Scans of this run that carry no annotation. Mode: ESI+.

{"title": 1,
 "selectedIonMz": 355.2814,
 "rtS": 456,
 "peaks": [[184.0738,16],[264.2678,5],[282.3129,6],[297.2769,6],[303.1821,5],[335.1874,5],[355.2812,100]]}

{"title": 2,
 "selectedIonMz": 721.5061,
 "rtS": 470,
 "peaks": [[184.0723,100],[185.0758,7],[542.4902,7],[666.4855,7],[721.5070,43]]}

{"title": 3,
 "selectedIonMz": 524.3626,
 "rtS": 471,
 "peaks": [[311.2938,100],[312.2978,25],[325.3087,5],[522.5980,49],[524.3599,7]]}

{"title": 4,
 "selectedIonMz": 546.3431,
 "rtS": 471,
 "peaks": [[116.1069,25],[184.0719,5],[311.2934,100],[312.2962,21],[313.2934,4],[422.3577,7],[546.3439,50]]}

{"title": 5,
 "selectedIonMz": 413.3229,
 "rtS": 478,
 "peaks": [[184.0712,2],[311.2946,50],[312.2969,12],[413.3232,100]]}

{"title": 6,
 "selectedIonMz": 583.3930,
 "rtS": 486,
 "peaks": [[184.0707,8],[283.2653,3],[558.0095,3],[583.3950,100]]}

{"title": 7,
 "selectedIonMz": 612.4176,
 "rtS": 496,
 "peaks": [[184.0721,8],[227.1980,3],[255.2312,34],[256.2391,6],[283.2639,30],[284.2669,10],[311.2941,3],[612.4169,100]]}

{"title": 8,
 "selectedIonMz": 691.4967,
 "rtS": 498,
 "peaks": [[184.0725,47],[311.2931,100],[688.4817,7],[689.4947,5],[691.4982,76]]}

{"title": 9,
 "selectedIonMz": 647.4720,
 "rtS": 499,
 "peaks": [[146.9811,10],[184.0724,11],[371.7719,2],[439.3889,4],[461.3304,3],[585.3680,3],[612.4193,4],[644.4221,5],[645.4170,3],[645.4549,3],[647.4718,100]]}

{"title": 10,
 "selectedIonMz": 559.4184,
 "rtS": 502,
 "peaks": [[90.9770,1],[223.0607,1],[225.0399,1],[226.9486,1],[301.2110,2],[357.0666,2],[557.3679,3],[559.4182,100]]}

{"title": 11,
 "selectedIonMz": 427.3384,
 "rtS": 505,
 "peaks": [[90.9771,2],[184.8824,2],[311.2900,13],[312.3036,2],[339.3265,3],[340.3289,2],[427.3383,100]]}

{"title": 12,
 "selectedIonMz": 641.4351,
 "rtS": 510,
 "peaks": [[184.0728,4],[255.2320,31],[256.2337,5],[283.2624,100],[284.2658,19],[311.2941,35],[312.2975,7],[638.5038,4],[639.3933,6],[641.4332,80]]}

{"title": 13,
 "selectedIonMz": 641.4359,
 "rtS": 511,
 "peaks": [[184.0721,6],[255.2309,33],[256.2352,6],[283.2621,98],[284.2674,18],[311.2931,33],[312.2956,7],[639.3862,4],[641.4349,100]]}

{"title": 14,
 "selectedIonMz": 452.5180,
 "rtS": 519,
 "peaks": [[184.0773,4],[184.8864,4],[452.5189,100]]}

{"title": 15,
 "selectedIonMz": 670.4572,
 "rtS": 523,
 "peaks": [[158.9644,2],[184.0717,4],[283.2611,4],[311.2933,5],[312.2874,1],[389.2557,3],[447.2903,2],[505.3258,1],[622.0322,5],[623.0276,1],[667.6399,1],[670.4567,100]]}

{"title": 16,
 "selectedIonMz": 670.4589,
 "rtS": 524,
 "peaks": [[117.0896,2],[184.0735,4],[283.2599,4],[284.2638,1],[311.2585,1],[311.2950,4],[312.3038,2],[447.2901,1],[621.4209,1],[622.0250,4],[667.4399,2],[668.6180,2],[670.4581,100]]}

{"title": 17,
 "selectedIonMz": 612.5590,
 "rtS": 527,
 "peaks": [[255.2301,100],[256.2353,22],[283.2620,100],[284.2662,17],[311.2956,11],[610.5793,6],[610.7305,31],[612.5533,36]]}

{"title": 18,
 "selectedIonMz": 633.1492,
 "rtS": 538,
 "peaks": [[158.9621,10],[184.0717,14],[223.0585,15],[224.0602,6],[225.0605,11],[226.9497,21],[287.0002,6],[299.0656,12],[300.0627,8],[301.0555,16],[355.0712,12],[356.0690,7],[357.0644,27],[358.0685,9],[360.0262,6],[361.0318,7],[362.9247,5],[372.1114,8],[373.0905,6],[598.4034,6],[630.0808,50],[630.4131,60],[630.7503,36],[631.0800,9],[631.4039,10],[633.1510,100]]}

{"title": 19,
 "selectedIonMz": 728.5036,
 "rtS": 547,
 "peaks": [[146.9805,20],[184.0724,100],[185.0756,5],[337.2744,5],[339.2864,7],[361.2751,5],[362.2744,5],[523.4671,8],[542.4890,5],[543.5029,4],[544.5067,7],[545.4553,8],[585.5255,7],[666.4828,5],[668.4983,7],[669.4478,6],[728.5014,100]]}

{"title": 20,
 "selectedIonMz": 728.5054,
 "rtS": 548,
 "peaks": [[146.9807,14],[184.0728,84],[337.2747,6],[361.2731,4],[523.4752,7],[542.4868,5],[545.4584,6],[585.5236,6],[668.5020,4],[669.4459,7],[670.4511,5],[728.5008,100]]}

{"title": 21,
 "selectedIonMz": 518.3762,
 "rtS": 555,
 "peaks": [[184.8876,5],[270.3146,26],[305.1286,29],[306.1306,12],[361.1906,100],[362.1940,22],[417.2549,62],[418.2570,24],[451.3807,7],[473.3188,38],[474.3213,11]]}

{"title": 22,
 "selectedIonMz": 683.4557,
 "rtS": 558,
 "peaks": [[283.2681,12],[311.2940,100],[312.2995,21],[398.3643,26],[399.3658,6],[681.4755,6],[681.5702,6],[683.4489,55]]}

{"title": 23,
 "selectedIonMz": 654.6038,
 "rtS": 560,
 "peaks": [[184.0724,6],[226.9501,6],[255.2315,23],[269.2161,6],[269.2474,31],[270.2513,9],[283.2627,100],[284.2677,20],[297.2363,6],[297.2780,47],[298.2782,16],[311.2532,5],[311.2917,49],[312.2976,15],[325.2686,4],[652.5244,8],[654.5986,41]]}

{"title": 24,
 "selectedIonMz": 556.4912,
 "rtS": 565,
 "peaks": [[90.9772,5],[158.9641,7],[171.1385,21],[199.1675,81],[200.1725,14],[216.9245,5],[226.9507,7],[227.1987,33],[255.2292,42],[256.2353,6],[283.2622,100],[284.2651,20],[311.2955,19],[312.2979,9],[556.4935,42]]}

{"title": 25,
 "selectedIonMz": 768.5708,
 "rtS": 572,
 "peaks": [[86.0979,4],[146.9801,20],[184.0730,100],[185.0749,6],[226.9497,11],[341.3011,4],[625.5301,4],[627.5347,33],[628.5348,12],[707.4996,14],[708.5020,7],[709.5179,6],[723.4920,6],[756.5529,9],[757.5532,4],[766.1692,7],[766.5054,6],[766.5710,10]]}

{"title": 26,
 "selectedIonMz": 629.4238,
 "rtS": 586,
 "peaks": [[158.9637,5],[226.9517,6],[255.2298,42],[269.2462,66],[270.2479,8],[283.2620,55],[284.2643,14],[297.2762,24],[626.5775,36],[627.5714,12],[629.4214,100]]}

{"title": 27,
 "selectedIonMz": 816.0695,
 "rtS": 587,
 "peaks": [[146.9818,10],[184.0722,50],[185.0759,4],[207.9920,4],[226.9498,3],[597.4936,2],[627.5328,3],[628.5296,2],[629.5338,4],[635.4636,2],[697.4716,2],[753.5461,2],[755.4971,2],[756.5516,2],[759.4630,3],[761.4897,3],[771.4998,3],[780.5634,4],[782.5695,2],[812.5132,10],[812.5880,5],[813.5195,8],[814.5503,4],[816.0646,100]]}

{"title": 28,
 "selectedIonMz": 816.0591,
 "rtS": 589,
 "peaks": [[146.9814,11],[184.0720,51],[185.0739,5],[207.9962,7],[226.9486,3],[505.3370,3],[597.4834,2],[607.5489,2],[628.5457,4],[673.5192,3],[753.5280,2],[755.5059,5],[757.5133,3],[759.4500,3],[759.5392,3],[762.4843,2],[780.5419,5],[782.5725,4],[783.5875,2],[812.5187,9],[812.6074,7],[813.5213,10],[814.5357,4],[816.0681,100]]}

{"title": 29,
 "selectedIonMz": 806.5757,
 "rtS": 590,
 "peaks": [[86.0962,14],[146.9811,60],[164.9917,6],[184.0727,100],[185.0756,4],[226.9539,4],[601.5200,5],[602.5265,4],[603.5343,4],[605.5473,6],[621.4878,7],[622.4860,5],[623.5027,14],[624.5062,7],[625.5166,10],[627.5301,7],[628.5298,4],[745.4803,5],[747.4929,15],[748.4918,6],[749.5087,12],[750.5130,4],[751.5187,10],[752.5236,5],[804.5521,10]]}

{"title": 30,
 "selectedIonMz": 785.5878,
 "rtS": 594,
 "peaks": [[146.9811,23],[184.0725,100],[185.0757,5],[577.5189,8],[599.5024,12],[600.5047,5],[723.4938,13],[724.5007,6],[782.5672,21],[783.5707,11]]}

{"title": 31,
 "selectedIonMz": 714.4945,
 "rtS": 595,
 "peaks": [[184.0735,12],[226.9513,12],[227.1976,13],[255.2311,100],[256.2377,15],[283.2624,100],[284.2218,7],[284.2665,18],[311.2923,27],[312.2912,45],[313.2847,7],[340.3230,29],[341.3245,6],[352.2779,7],[380.3161,5],[528.4797,8],[529.4733,7],[573.4857,12],[577.5181,27],[590.5042,7],[711.6583,6],[712.1384,12],[712.4653,20],[712.8116,10],[714.4966,90]]}

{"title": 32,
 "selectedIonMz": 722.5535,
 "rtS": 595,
 "peaks": [[184.0716,12],[226.9517,7],[577.5222,3],[578.5206,8],[579.5239,3],[719.5106,3],[722.5555,100]]}

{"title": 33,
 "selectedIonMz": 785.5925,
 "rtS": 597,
 "peaks": [[146.9810,22],[184.0723,100],[185.0761,6],[577.5187,6],[599.4993,9],[600.5061,5],[723.4904,11],[724.4960,5],[782.5676,18],[783.5712,10]]}

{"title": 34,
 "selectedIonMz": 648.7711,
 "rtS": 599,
 "peaks": [[226.9515,20],[311.2948,8],[648.7683,100]]}

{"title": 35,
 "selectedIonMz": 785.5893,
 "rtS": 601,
 "peaks": [[146.9812,20],[184.0725,100],[185.0755,7],[577.5190,6],[599.4993,10],[600.5024,5],[723.4921,8],[724.4993,5],[782.5688,16],[783.5699,8]]}

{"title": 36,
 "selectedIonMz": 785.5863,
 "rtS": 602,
 "peaks": [[146.9810,17],[184.0726,100],[185.0765,4],[577.5207,5],[599.5006,8],[723.4924,10],[724.5005,6],[782.5679,13],[783.5709,6]]}

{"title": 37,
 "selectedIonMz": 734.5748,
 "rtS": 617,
 "peaks": [[90.9763,5],[158.9658,11],[184.0726,100],[226.9503,44],[265.9617,10],[294.9366,5],[597.4880,5],[698.9921,6],[731.4897,25],[731.8282,29],[732.1558,17],[732.4974,12],[734.5784,4]]}

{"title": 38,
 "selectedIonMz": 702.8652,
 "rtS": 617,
 "peaks": [[90.9724,5],[158.9628,26],[184.0744,7],[226.9501,100],[227.9526,5],[265.9632,8],[312.2925,7],[313.2987,6],[362.9198,17],[430.9129,6],[699.4995,18],[700.4432,5]]}

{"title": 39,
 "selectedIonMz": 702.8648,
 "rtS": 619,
 "peaks": [[90.9775,5],[158.9637,29],[184.0724,9],[226.9504,100],[227.9560,4],[294.9352,4],[311.2911,6],[362.9255,11],[699.0060,7],[699.4940,16],[700.0002,7]]}

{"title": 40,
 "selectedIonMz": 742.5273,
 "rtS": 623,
 "peaks": [[158.9630,5],[216.9237,7],[226.9502,14],[255.2299,41],[256.2338,7],[265.9626,9],[283.2616,100],[284.2647,26],[311.2931,38],[312.2898,21],[340.3213,38],[341.3218,10],[352.2756,4],[368.3515,14],[369.3575,10],[380.3095,7],[599.4940,5],[603.5392,13],[618.5433,7],[619.5531,4],[742.5290,88]]}

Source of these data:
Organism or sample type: Mus musculus
MS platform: impact
Preparation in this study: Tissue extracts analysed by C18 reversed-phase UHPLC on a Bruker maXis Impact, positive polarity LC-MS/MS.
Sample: method: C18 RP-UHPLC positive maXis Impact; material: uterus
